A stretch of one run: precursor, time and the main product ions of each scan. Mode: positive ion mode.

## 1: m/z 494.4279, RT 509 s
336.278;100 336.780;74 178.129;13 355.252;13 369.236;10 338.277;10 337.281;8 187.137;7 131.003;5 289.930;4 281.214;4 337.780;4 494.429;4 112.028;3 196.238;3 163.002;3 196.142;3 336.162;3

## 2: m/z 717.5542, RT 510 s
399.209;100 401.257;91 355.252;44 402.262;29 400.212;19 373.262;16 401.211;15 717.551;14 356.262;13 299.228;12 401.156;9 402.331;7 442.115;7 403.251;6 714.412;6 357.252;6 374.267;6 195.056;6

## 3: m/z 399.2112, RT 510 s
399.211;100 397.290;4 339.287;3 156.138;1 355.249;1 397.231;1 373.266;1 383.338;1 396.293;1 340.290;1 227.112;1 193.085;1 191.091;1 378.796;1 256.251;1 328.157;1 224.793;1 311.199;1

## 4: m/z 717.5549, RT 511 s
399.210;100 400.212;34 401.256;16 401.208;10 402.331;10 355.248;9 156.135;7 715.438;7 279.192;6 717.561;6 373.269;6 698.441;5 560.870;5 319.216;5 209.113;5 404.274;4 399.044;4 697.416;4

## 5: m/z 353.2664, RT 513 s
353.265;100 351.287;63 351.186;10 312.032;7 351.232;7 113.078;6 227.097;6 227.133;6 331.306;6 153.973;6 189.011;6 294.165;5 179.084;5 201.059;5 309.768;5 166.099;5 335.262;5 185.940;5

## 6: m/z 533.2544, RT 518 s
533.253;100 515.243;40 516.245;16 500.219;9 505.269;9 460.224;6 476.250;6 531.284;5 461.225;5 487.240;5 517.257;4 456.230;4 518.215;4 459.249;4 501.226;4 531.353;4 486.207;4 505.243;3

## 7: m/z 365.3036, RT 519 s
365.301;100 363.154;11 363.313;6 338.710;6 363.277;6 61.931;6 151.092;5 160.076;5 345.203;5 322.332;5 358.130;5 363.195;5 192.146;5 156.137;4 246.082;4 274.024;4 161.135;4

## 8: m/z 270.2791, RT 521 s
270.279;100 159.085;7 238.133;7 243.172;6 135.932;6 198.120;6 228.226;6 120.052;5 172.176;5 143.106;5 170.998;5 155.107;5 173.134;5 224.200;5

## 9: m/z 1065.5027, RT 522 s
533.256;100 534.259;41 535.263;13 515.251;5 536.270;3 516.241;3

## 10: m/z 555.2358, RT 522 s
555.240;100 301.208;28 538.226;17 537.232;12 553.343;11 522.198;10 551.375;9 539.236;9 552.273;8 552.355;8 257.256;8 553.280;8 113.133;7 199.090;6 291.183;6 422.359;6 318.115;6 144.079;6

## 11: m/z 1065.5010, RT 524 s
533.254;100 534.257;41 535.262;23 555.240;7 274.123;5 533.328;5 537.276;5 351.249;4 226.951;4 401.158;4 438.195;4 514.199;4 751.404;4 149.101;4 465.183;4 152.110;4 254.156;4 270.989;4

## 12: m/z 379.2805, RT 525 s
379.282;100 377.313;12 295.185;9 313.196;8 183.142;7 376.221;7 133.985;6 166.179;6 240.196;6 296.200;6 227.202;6 128.956;6 341.316;6 195.129;5 158.108;5 139.134;5 133.104;5 233.087;5

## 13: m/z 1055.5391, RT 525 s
1055.541;100 637.328;14 651.335;11 522.585;11 437.214;11 737.370;9 752.404;9 537.265;9 687.863;8 583.368;8 424.201;7 1011.760;7 738.399;7 430.909;7 751.391;7 788.450;7 135.081;7 226.950;7

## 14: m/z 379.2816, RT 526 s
379.282;100 151.098;9 377.292;8 377.259;7 185.146;5 295.201;5 159.120;5 289.155;5 97.067;5 135.125;5 123.124;5 105.071;4 109.101;4 133.081;4 145.101;4 284.024;4 125.131;4 307.150;4

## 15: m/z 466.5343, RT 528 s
466.533;100 463.276;8 242.285;5 271.316;5 183.147;4 463.776;4 354.037;4 141.982;4 454.249;4 169.160;3 230.137;3 306.310;3 209.156;3 241.202;3 437.245;3 133.102;3 262.927;3 283.176;3

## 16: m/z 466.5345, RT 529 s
466.535;100 463.272;20 254.191;9 239.083;9 463.561;8 188.104;8 463.788;8 242.286;8 265.068;8 430.174;8 464.277;8 309.128;7 348.970;7 169.088;7 343.117;7 429.340;7 137.055;7 283.172;7

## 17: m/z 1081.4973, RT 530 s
533.255;100 534.258;27 226.952;14 535.260;14 549.251;14 663.809;12 515.244;10 965.635;10 157.083;9 489.277;9 439.057;9 352.888;9 631.142;8 241.196;8 545.024;8 148.118;8 516.247;8 650.488;8

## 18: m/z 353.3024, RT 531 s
353.303;100 351.288;13 148.149;9 114.077;8 288.939;8 200.985;8 296.196;8 112.987;8 351.187;8 142.122;7 119.084;7 277.223;7 113.080;7 302.249;7 308.663;7 217.082;6 264.725;6 293.286;6

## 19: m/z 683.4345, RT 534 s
353.303;100 683.433;49 354.308;24 430.227;6 498.884;6 109.111;5 203.146;5 655.489;5 192.187;5 283.303;5 605.209;5 294.933;5 214.075;5 344.205;5 371.173;5 548.859;5 552.278;5 466.530;4

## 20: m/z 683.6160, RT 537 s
353.303;100 354.306;30 680.477;3 261.168;3 189.162;3 680.414;3 537.344;3 504.381;3 353.151;3 426.233;3 298.073;3 351.254;3 359.236;2 546.848;2 274.875;2 610.279;2 644.513;2 227.167;2

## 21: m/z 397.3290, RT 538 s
397.327;100 199.088;11 395.270;10 304.234;9 365.912;9 395.208;8 395.308;8 262.928;7 394.279;7 336.286;7 106.068;7 119.085;7 355.180;7 325.178;7 241.115;6 271.150;6 325.099;6 362.687;6

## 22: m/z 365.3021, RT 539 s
365.303;100 363.160;11 362.691;7 328.298;7 267.269;6 362.203;6 226.951;5 327.220;5 109.104;5 129.089;5 147.061;5 363.207;5 143.003;4 180.185;4 347.280;4 333.286;4 363.268;4 301.180;4

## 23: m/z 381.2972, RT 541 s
381.299;100 106.949;7 379.192;6 246.114;6 250.082;6 364.779;6 379.281;6 149.025;5 207.080;5 354.277;5 198.140;5 379.223;5 248.150;5 378.336;5 282.827;4

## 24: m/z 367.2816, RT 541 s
336.325;100 130.159;20 337.355;16 338.331;13 351.279;12 240.241;11 337.326;11 331.062;11 226.209;10 142.089;10 272.234;10 365.136;10 336.195;9 197.065;9 107.085;9 137.101;9 198.193;9 284.805;8

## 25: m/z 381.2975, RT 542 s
381.298;100 378.292;5 109.102;5 379.284;4 284.842;3 127.116;2 171.180;2 277.106;2 314.946;2 378.758;2 335.229;2 107.966;2 343.308;2 110.109;2 229.156;2 239.230;2 379.188;2 172.121;2

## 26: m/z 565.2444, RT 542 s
565.242;100 521.255;31 503.244;29 504.242;21 537.251;14 448.233;13 477.267;13 452.222;12 563.414;12 493.219;10 434.243;10 477.191;10 493.261;10 547.332;10 522.259;9 475.247;9 538.256;8 420.234;8

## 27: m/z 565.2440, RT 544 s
565.245;100 503.241;16 521.260;12 226.947;10 537.249;9 492.219;9 475.247;8 547.336;8 430.918;6 494.257;6 421.251;6 461.198;6 420.233;5 153.083;5 395.232;5 452.221;5 254.149;4 119.053;4

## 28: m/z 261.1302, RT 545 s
261.131;100 259.280;12 172.958;6 259.156;6 259.080;6 191.110;5 137.113;5 161.006;5 194.998;5 183.066;5 259.124;5 259.219;5 131.004;4 135.005;4 220.133;4 211.963;4 149.100;4 157.101;4

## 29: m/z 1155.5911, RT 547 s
1155.586;100 628.296;15 423.189;14 751.393;13 641.319;12 669.421;11 827.432;11 173.139;10 828.416;10 323.158;10 435.146;10 639.198;10 226.952;10 537.286;10 942.448;10 690.423;9 927.459;9 327.217;9

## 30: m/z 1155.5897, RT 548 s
1155.589;100 837.427;12 937.489;12 423.193;11 226.951;11 927.459;8 838.426;7 221.154;7 527.245;7 727.353;7 239.047;7 252.013;7 530.195;7 578.854;7 751.405;6 932.468;6 823.441;6 302.163;6

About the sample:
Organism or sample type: Cyanobacteria
Mass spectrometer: maXis
Preparation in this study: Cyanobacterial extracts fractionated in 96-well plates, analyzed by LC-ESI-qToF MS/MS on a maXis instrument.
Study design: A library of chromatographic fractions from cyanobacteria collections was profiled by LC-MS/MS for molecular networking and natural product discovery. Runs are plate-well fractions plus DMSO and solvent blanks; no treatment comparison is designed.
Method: LC-ESI-qToF MS/MS, maXis
Dataset: Cyanobacteria
Repository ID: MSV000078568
